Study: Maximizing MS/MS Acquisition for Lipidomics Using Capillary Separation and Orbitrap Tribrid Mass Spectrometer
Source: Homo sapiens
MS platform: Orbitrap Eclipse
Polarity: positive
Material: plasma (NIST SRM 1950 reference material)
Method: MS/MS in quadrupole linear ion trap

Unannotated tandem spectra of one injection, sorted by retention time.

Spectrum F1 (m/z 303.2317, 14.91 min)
286.3400 79
258.2350 46
230.9451 35
216.1830 86
199.2070 50
174.9490 36
160.0570 31
113.0290 101
111.1360 999
109.0780 32
99.0300 35
91.0250 38
83.0660 46
81.0950 50
71.0610 31
69.0400 456

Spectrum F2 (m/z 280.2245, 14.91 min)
280.2270 628
262.1620 50
234.1960 47
165.1290 45
160.9810 78
149.9410 999
148.9510 927
133.9861 53
123.0391 50
101.0850 70
95.1260 86
92.9751 41
83.0790 74
81.0060 65
71.0080 43
69.0930 75
57.9781 83
56.9201 220

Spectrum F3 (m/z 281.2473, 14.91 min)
267.9510 567
121.0371 326
111.0571 341
109.0441 435
98.1120 383
97.1070 570
95.9881 540
95.0950 915
85.0521 326
84.0440 425
83.0181 999
81.0541 979
71.0200 396
69.0050 931
66.9910 384
57.9740 390
57.0240 929
54.9310 454

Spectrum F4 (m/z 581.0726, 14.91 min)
564.0330 209
522.0001 36
104.0011 999
61.9120 255
60.9260 111

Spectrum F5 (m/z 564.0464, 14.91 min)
547.3150 43
413.2360 34
279.1400 116
133.1040 109
129.0840 46
119.1490 999
104.0601 247
61.9030 87
60.9300 38

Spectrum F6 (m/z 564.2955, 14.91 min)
549.2531 122
507.2430 559
414.2531 63
383.3190 117
361.3270 54
281.1301 111
280.1300 138
279.2030 92
146.9520 207
135.0761 57
134.1161 99
133.0681 167
129.0441 101
121.0311 171
120.0960 999
111.0490 40
104.0861 184
86.0011 86

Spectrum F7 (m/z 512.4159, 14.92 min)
495.2960 201
328.1960 299
327.1730 213
185.0630 231
184.0860 767
178.0860 52
177.0550 123
134.0771 169
133.0901 464
119.1210 54
105.0800 290
104.0971 999
90.0460 106
89.0291 369
86.0530 91
71.0010 36
59.9881 31
56.9650 32

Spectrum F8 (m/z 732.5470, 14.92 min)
715.5360 78
714.1430 75
696.4410 77
459.1980 95
416.9370 73
221.2350 72
199.1040 104
184.2040 246
183.8940 148
177.0470 389
133.1100 826
123.1600 78
104.1240 74
97.1271 200
89.0210 999
87.0420 170
83.0830 232
71.0061 330

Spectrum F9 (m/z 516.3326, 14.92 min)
457.2770 999
311.3180 59
146.9810 78
119.0680 33
104.0321 590
102.1070 149
86.0981 63

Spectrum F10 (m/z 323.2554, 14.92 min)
305.1390 103
267.1771 999
263.1851 93
213.1131 54
211.0890 130
165.0950 85
135.1061 57
119.0510 56
109.0780 81
99.0930 76
97.0471 69
95.1111 124
85.0810 92
83.1060 54
81.0500 71
71.0321 74
69.0000 67
57.0321 217

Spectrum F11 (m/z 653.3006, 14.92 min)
635.3010 999
581.2471 88
579.2730 710
525.2391 40
523.2410 275
391.0790 71

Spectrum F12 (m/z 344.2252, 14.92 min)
325.2670 699
297.1901 283
287.1570 277
282.2890 358
259.1360 194
248.8580 350
233.1700 274
215.1791 248
187.0690 719
165.0030 245
163.0570 999
123.0500 201
109.0900 285
105.0390 609
95.0800 259
90.9770 325
73.0400 528
57.0101 276

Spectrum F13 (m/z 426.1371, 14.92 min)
373.3100 251
366.1410 523
349.0901 157
289.0810 137
285.2001 136
271.0280 592
228.9700 999
227.0720 113
202.0670 113
184.0231 206
132.9631 279
102.0510 283
101.0581 210
89.0201 205
88.0611 364
85.0720 367
69.0740 123
56.9960 208

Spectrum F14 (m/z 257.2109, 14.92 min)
201.1060 999
187.1680 408
183.0281 222
173.0730 285
159.0851 191
146.9790 204
136.0280 307
133.1690 224
111.1080 219
109.1020 581
107.9670 351
95.0790 447
83.0031 218
81.0370 373
71.0221 266
69.0721 302
66.9290 194
56.9440 975

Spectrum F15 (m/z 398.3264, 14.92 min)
380.3300 131
339.1450 197
184.0480 302
133.1130 112
120.0420 120
119.0911 120
105.0030 95
102.1090 105
97.1140 128
95.0101 116
88.0770 156
84.9790 999
83.0640 108
81.0011 113
71.0820 119
69.0680 131
60.0710 176
56.9430 99

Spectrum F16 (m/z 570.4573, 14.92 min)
553.4270 40
552.2391 56
509.2280 72
371.3240 31
227.1850 999
186.0170 50
185.0690 102
184.1010 434
177.0800 60
133.0321 141
104.0991 220
89.0610 108
71.0430 37

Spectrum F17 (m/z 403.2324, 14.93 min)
386.3860 329
300.9330 380
297.1071 879
241.0370 626
239.0610 404
227.0990 999
226.0250 251
224.9451 604
223.0490 424
221.1230 345
186.0170 329
185.0251 461
167.0070 247
157.0670 358
149.0180 393
129.0350 665
71.0480 260
57.0160 219

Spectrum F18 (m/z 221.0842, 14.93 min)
208.9431 96
208.0920 38
181.0150 37
176.9940 47
149.0251 999
139.1060 48
123.0730 40
121.0280 60
107.0431 40
95.0130 54
93.0640 149
91.0770 228
81.0370 43
75.0490 117
73.0120 284
69.0530 58
57.0051 61
44.9111 40

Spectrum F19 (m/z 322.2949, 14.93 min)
304.2490 142
287.2800 190
269.1850 94
259.1020 108
151.1280 89
133.1281 77
123.0990 115
114.9630 166
107.0301 170
99.0720 87
97.0960 115
95.0960 98
89.1040 305
85.1151 878
83.0920 334
81.0530 103
71.0381 999
57.0301 943

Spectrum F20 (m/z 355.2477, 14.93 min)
337.1670 112
319.1330 62
285.0090 999
268.9171 169
249.1920 90
231.1181 110
175.0701 102
149.0600 82
123.1330 88
119.0610 92
97.0861 71
95.0240 144
91.0181 577
83.0451 85
81.0620 75
73.0431 634
69.0240 88
56.9481 168

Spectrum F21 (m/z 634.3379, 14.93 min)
617.4920 281
491.3450 132
335.2751 164
291.2640 878
273.2510 87
247.2831 433
221.1111 79
209.1481 112
191.1510 72
177.1201 344
175.1490 82
165.0981 238
163.1230 53
149.0840 62
147.1221 105
133.1230 999
131.1340 99
121.1630 146

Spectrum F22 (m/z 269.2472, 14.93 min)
241.9520 181
214.2050 226
213.8710 199
209.1251 190
188.1501 192
158.0560 258
110.1281 246
100.1160 604
99.0290 999
96.9770 221
96.0280 296
88.0421 286
84.1091 251
83.0110 209
71.0600 476
69.0020 260
57.0000 804
54.9690 435

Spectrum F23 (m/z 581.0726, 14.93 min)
565.0190 271
526.1880 73
104.9650 274
103.9721 999
62.9641 39
61.9510 288
60.9701 130

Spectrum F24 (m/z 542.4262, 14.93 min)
483.2950 999
359.3091 101
337.3170 396
146.9191 572
133.1080 54
89.0861 45
86.1040 178

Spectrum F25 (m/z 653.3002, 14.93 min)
636.3400 999
594.2131 33
582.2050 100
580.2811 660
579.2480 86
524.2010 182
523.2720 49

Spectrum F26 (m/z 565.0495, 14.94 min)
548.2380 56
280.1041 72
279.1350 85
134.0310 36
133.0251 105
129.1210 41
120.1261 404
119.1311 999
105.0001 41
104.0630 138
61.9361 62
60.9741 31

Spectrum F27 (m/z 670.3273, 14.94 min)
653.3190 139
635.3170 999
581.2730 57
579.2670 340
523.1760 67

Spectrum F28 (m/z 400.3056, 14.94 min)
382.3111 158
316.1611 166
271.2480 999
267.2220 149
249.0970 163
209.1300 131
165.0960 490
133.0750 304
129.1330 129
121.0830 444
119.1050 307
111.0091 137
100.9981 148
88.9990 347
88.0031 258
85.0880 265
82.9940 126
57.0240 349

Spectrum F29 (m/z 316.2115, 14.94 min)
299.2200 67
263.2640 64
257.0910 76
216.1760 999
204.2021 50
184.2050 54
176.0921 241
159.0680 121
140.1611 49
123.1350 187
111.1050 77
109.1320 58
95.0660 74
85.0820 94
83.0630 49
81.0240 131
57.0440 70
54.9580 54

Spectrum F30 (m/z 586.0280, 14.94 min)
569.6880 598
569.1490 628
529.8420 682
527.1850 999
485.4680 531
471.1641 542
469.7171 466
439.2520 559
438.8690 598
428.8521 461
411.9471 603
395.1360 581
386.7810 449
381.1960 660
203.0750 474
129.9701 652
102.8621 541
86.0111 568

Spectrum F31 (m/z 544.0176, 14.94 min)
526.3920 72
184.0820 999
86.0581 49

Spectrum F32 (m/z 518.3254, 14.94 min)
500.3490 127
459.2451 372
458.3220 47
381.2720 32
184.0670 999
158.9640 45
146.9770 33
133.0961 31
105.0990 62
104.0991 998
102.1240 70
86.0830 111

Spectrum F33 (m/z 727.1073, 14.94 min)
709.1800 157
691.0600 283
636.3300 424
617.4960 141
596.1420 158
593.6700 128
586.4211 235
586.0801 999
585.7730 459
580.1600 143
575.7690 127
523.3611 162
483.2910 136
471.0300 119
421.1001 157
317.0430 121
146.9721 175
121.0590 118

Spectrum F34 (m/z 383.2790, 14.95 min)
365.2370 519
347.3670 290
327.1610 471
323.2230 390
295.0770 223
213.0040 525
197.0851 528
165.1390 330
137.0311 258
135.0630 250
132.9870 266
122.9970 315
121.1630 999
109.0781 409
95.0591 501
89.0031 451
71.0550 409
56.9821 408

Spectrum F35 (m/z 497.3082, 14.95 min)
479.3610 204
451.3781 34
437.2740 877
420.1990 35
415.3740 49
314.1351 36
245.1560 49
187.1411 74
186.0201 143
185.0280 438
184.0721 999
149.0020 165
133.1770 141
119.0941 224
105.0880 231
104.0910 499
101.0431 83
83.0691 47

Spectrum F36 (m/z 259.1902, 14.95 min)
241.2110 592
231.2500 999
217.0731 114
203.1390 92
174.9920 143
173.1960 155
159.0370 109
147.1050 116
135.0280 92
129.0320 256
122.9820 94
111.0750 89
101.0050 92
71.9761 85
71.0120 88
68.8841 99
57.9241 106
56.9610 250

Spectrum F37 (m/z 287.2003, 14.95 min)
195.0890 54
181.0271 757
180.0540 999
69.0321 31

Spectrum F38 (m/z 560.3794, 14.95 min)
543.2980 230
526.2820 433
525.4050 999
292.3120 441
291.2430 213
248.1500 456
247.0581 302
191.0580 232
184.0640 383
165.0320 274
147.0010 243
132.9190 234
104.0431 278
103.0780 727
88.9901 348
87.0710 157
85.1060 152
71.0080 260

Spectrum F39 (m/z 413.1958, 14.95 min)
379.2910 120
271.1990 221
165.0490 166
135.1410 170
134.0500 449
133.0440 999
130.1450 142
129.0870 306
121.0990 158
119.0660 245
111.1261 146
109.0751 138
102.1081 468
89.0110 228
83.0270 209
71.0351 118
68.9661 137
56.9070 132

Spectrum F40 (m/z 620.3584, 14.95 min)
565.2120 999
509.0930 482
452.8290 88
445.2371 49
393.0010 47
337.0051 40
322.3150 41
281.1671 48
278.9960 41
271.2001 44
183.8721 45
177.0521 42
133.1210 103
131.0010 70
119.0630 228
89.1141 68
87.0110 103
74.0680 340

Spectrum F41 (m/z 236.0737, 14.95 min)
221.0840 35
219.0650 999
193.9190 33
180.1221 273
179.0381 92
140.9590 493
133.1131 45
109.0440 35
105.0510 47
104.0741 91
102.0860 31
83.1110 38
80.9970 47
77.0610 112
69.0490 50
57.9550 107
56.9361 296
55.9740 78

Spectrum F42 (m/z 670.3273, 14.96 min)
654.3950 172
636.3411 999
582.2500 69
580.2501 272
579.1910 63
524.3000 67

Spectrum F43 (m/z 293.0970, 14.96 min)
275.1840 109
257.2451 142
201.0990 67
197.0760 157
193.0300 42
175.1080 48
163.1090 47
161.1720 43
148.9440 294
123.0431 999
121.0440 55
109.1251 97
107.1100 54
95.0770 96
85.0200 46
81.0501 81
71.0170 48
57.0100 55

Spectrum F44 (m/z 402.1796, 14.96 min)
300.0131 199
296.0870 400
284.2050 143
259.1220 171
240.0741 282
239.1140 329
226.0200 480
224.9870 420
222.0430 230
185.0630 999
157.0260 687
148.9850 194
138.9660 265
129.0011 961
125.0281 145
121.0920 263
99.0220 246
89.0131 129

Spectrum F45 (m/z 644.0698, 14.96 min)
544.2410 144
532.0341 121
502.2790 98
459.2350 291
261.1150 129
184.1811 119
177.0670 472
175.0450 162
133.0660 971
131.1161 145
122.9840 175
99.0110 108
89.0331 999
88.1190 93
86.0070 106
85.1120 242
83.0081 219
70.9710 280

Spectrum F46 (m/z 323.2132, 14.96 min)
305.0601 110
287.1651 56
267.1560 999
263.1790 48
211.0550 78
165.0280 93
137.1350 62
133.1071 56
123.0340 151
121.0431 56
107.1310 57
99.0560 97
95.0771 130
83.0561 87
80.9721 60
71.0190 86
68.9570 82
57.0070 228

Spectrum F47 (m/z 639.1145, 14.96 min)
621.1320 67
604.3311 36
604.0010 87
560.0740 142
509.0490 31
144.0680 88
133.0051 47
126.0160 56
100.0421 999
82.0690 101

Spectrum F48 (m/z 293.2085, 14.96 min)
277.1990 61
258.0930 123
221.0981 999
203.1050 388
198.1040 70
179.0810 78
175.0220 115
165.1850 67
164.8610 86
161.0910 465
157.0540 98
150.0050 64
148.9631 72
133.0421 58
124.0130 266
123.0080 384
101.0260 93
56.9040 198

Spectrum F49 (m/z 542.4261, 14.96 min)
484.2510 999
483.2970 130
360.2841 90
338.2730 319
337.2570 85
147.9050 62
146.9570 594
87.0800 49
86.1171 143

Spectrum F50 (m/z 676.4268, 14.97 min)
659.2830 37
529.2501 103
513.8240 30
513.4080 269
485.1270 34
401.2420 999
383.1850 46
313.2831 888
273.2591 53
272.9090 40
255.2271 47
201.1190 844
184.1080 54
183.0731 64
129.0340 122
111.0321 105

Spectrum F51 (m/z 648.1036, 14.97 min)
630.1180 36
548.3530 31
184.0390 32
170.0660 34
152.0540 93
133.0671 39
127.0231 37
126.0841 999
124.0050 103
119.0750 104
109.0720 106
103.0780 56
89.0730 41
85.0201 52
80.9830 124
79.0320 31

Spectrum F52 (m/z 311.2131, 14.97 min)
293.2050 112
255.1010 849
239.0851 999
225.0290 459
221.1680 756
199.1770 174
149.0671 72
135.1210 76
123.0820 105
121.0920 71
111.0700 70
107.1110 77
91.0011 194
83.0511 107
81.0131 86
73.0120 197
69.0811 144
56.9821 186

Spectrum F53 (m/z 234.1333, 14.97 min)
219.0520 70
217.1411 999
216.2470 94
199.0581 189
173.0950 912
154.9790 865
128.9770 189
117.0040 99
111.0760 659
101.0150 197
99.0210 170
93.0281 106
88.9930 116
83.0990 246
70.9970 95
56.9290 106
54.8911 225
44.9021 226

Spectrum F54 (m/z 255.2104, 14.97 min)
237.1530 165
213.1310 220
199.1260 999
195.1290 196
185.0280 158
173.0860 162
171.1320 246
157.1390 234
123.1370 153
121.0640 164
109.0181 210
97.0920 218
95.0950 267
83.0380 264
81.0420 156
71.0810 165
69.0221 309
56.9490 437

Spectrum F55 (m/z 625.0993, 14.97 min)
548.0421 738
507.2430 241
371.0740 150
299.1411 152
297.1251 421
295.2031 325
241.0020 284
240.0271 233
239.0860 759
226.9820 324
225.9830 199
225.0311 555
223.1470 245
221.1440 393
148.9730 248
104.0760 240
87.9780 532
87.0051 999

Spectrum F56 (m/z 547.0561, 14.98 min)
530.4350 45
529.4030 106
404.2720 32
292.2290 37
187.0640 38
186.0811 185
185.0320 172
184.0441 280
165.0211 33
133.0571 139
119.0881 999
106.1070 52
89.1070 64
87.0370 613
86.0720 31

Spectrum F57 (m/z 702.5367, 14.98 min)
685.5140 80
566.6780 146
566.2870 370
507.2340 580
371.1490 128
227.0171 155
184.0611 128
177.0910 245
133.0820 985
130.9841 80
117.0201 167
104.0930 432
89.0150 999
86.9930 242
86.1030 107
85.0840 279
72.9110 117
71.0021 387

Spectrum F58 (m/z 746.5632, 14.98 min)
623.5100 71
542.3751 104
507.2270 66
355.2021 81
227.0420 101
184.0470 309
177.0760 282
175.0130 75
133.0490 999
131.1191 111
117.0480 203
104.1280 142
102.1040 71
89.0890 816
86.0820 151
85.0790 262
73.0921 64
71.0290 286

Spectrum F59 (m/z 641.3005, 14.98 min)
623.3000 67
585.2850 999
567.2471 140
529.2330 634
511.1511 262
473.0700 78
455.1731 91
435.1211 110
379.1161 379
355.1930 153
337.3130 32
322.9210 38
299.1251 382
281.0610 114
242.9840 186
225.0300 104

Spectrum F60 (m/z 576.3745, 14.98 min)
558.3900 140
533.1890 292
435.2840 302
379.2980 878
277.1420 171
263.1250 294
202.1480 195
184.0721 660
164.0500 133
159.0211 999
133.0801 333
123.0770 158
120.9111 147
119.0991 158
104.0670 565
102.0880 156
89.0900 359
87.0260 155

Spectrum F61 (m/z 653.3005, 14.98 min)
638.1700 50
637.5181 457
637.1490 335
619.0660 56
599.3220 999
583.2670 89
581.3160 407
579.2350 55
575.1860 48
543.2421 882
524.9760 112
524.1750 62
487.2210 70
486.8380 48
369.1900 238
359.9310 52
313.0770 124
184.0121 83

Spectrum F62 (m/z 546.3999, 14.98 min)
531.4080 68
530.3820 63
505.2510 999
487.1820 217
407.2910 69
385.3040 71
313.2721 73
293.2290 64
186.1160 80
185.0430 62
184.0070 117
133.0811 124
120.0591 268
119.1031 695
105.0751 61
104.0970 118
88.9800 79
87.0420 65

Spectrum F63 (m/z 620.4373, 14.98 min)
620.4450 999
584.4750 114
291.0630 188
259.1861 130
241.1011 133
184.0661 727
176.9391 120
175.0680 246
165.0280 168
135.0500 153
133.1060 635
131.0910 378
121.0680 213
119.0731 424
89.0360 648
87.0311 864
73.9511 445
71.0190 111

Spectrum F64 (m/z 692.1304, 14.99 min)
674.4040 73
674.0471 100
645.2220 96
632.1360 85
196.0930 470
183.9601 223
178.1181 72
170.0590 159
168.0450 999
153.0940 385
152.0040 418
150.1030 175
142.1210 98
125.1121 175
111.0270 122
107.0310 97
104.1401 215
93.1111 106

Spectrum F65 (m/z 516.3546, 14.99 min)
482.3621 31
458.2721 999
457.2130 168
312.2520 64
239.0720 32
146.9700 103
119.0250 31
105.0340 187
104.1251 622
103.0831 64
86.1060 86

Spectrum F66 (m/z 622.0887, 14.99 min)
577.3140 237
567.5190 137
567.1350 740
566.1910 119
560.7731 77
521.1530 107
511.1840 175
443.2910 79
363.3330 543
243.0091 101
184.0101 105
142.0421 81
104.0480 210
101.0440 400
100.0861 999
99.0650 164
86.0220 101
82.0190 177

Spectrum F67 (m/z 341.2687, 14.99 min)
325.2360 99
324.8790 188
323.2930 170
305.1291 116
285.1480 999
281.1840 103
229.1651 379
133.1700 105
123.0750 137
109.0790 148
99.0831 731
95.0840 221
91.0930 804
83.0350 116
73.0380 806
66.9740 102
56.9181 119
54.8981 124

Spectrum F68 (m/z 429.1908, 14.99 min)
358.9930 999
340.9791 206
205.1370 290
204.1151 547
203.1480 574
186.0730 126
185.1501 147
167.0680 131
148.9690 372
140.1510 168
139.1200 186
133.0641 927
119.1590 222
99.0730 445
91.0730 235
72.9731 246
70.9991 161
57.0160 138

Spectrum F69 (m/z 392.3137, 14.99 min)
374.3711 73
359.0720 41
357.1590 83
285.0251 40
202.1860 72
168.0550 86
167.0961 101
150.0210 458
148.9590 999
123.0590 47
98.9930 97
95.0370 42
85.0010 41
72.0540 47
71.0260 192
68.9450 43
66.9650 42
57.0561 94

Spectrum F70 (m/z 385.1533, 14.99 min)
369.3530 185
331.2190 431
301.0911 220
299.0850 239
297.0690 162
240.9751 443
238.9990 230
226.9660 999
225.9520 273
225.0000 660
223.0991 496
221.1110 210
217.1150 189
167.1030 321
151.0150 166
149.0050 228
91.0760 195
72.9000 260

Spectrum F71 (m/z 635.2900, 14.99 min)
618.5090 259
492.2740 95
336.2330 109
292.2881 550
291.2881 441
248.2740 247
247.2010 236
178.1360 107
177.1151 308
166.0661 90
165.0560 174
147.0011 89
134.0701 223
133.0970 953
121.1340 141
90.0760 139
89.1261 999
87.0780 182

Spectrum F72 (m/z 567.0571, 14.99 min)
508.2960 999
507.2360 129
146.9471 63
105.0900 118
104.1220 518
86.0960 67

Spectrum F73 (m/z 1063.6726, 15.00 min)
544.3821 289
526.3600 76
520.4420 131
184.0571 999
104.1210 237
86.1200 43

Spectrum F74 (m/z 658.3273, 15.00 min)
641.3600 999
623.2870 71
585.2410 721
567.0390 58
529.2080 304
511.2321 151
435.1230 162
379.0660 172
355.2930 97
299.0540 144
262.0230 52
242.9961 47
227.2130 54
177.0790 132
133.0450 280
89.0760 298
87.0130 48
71.0881 125
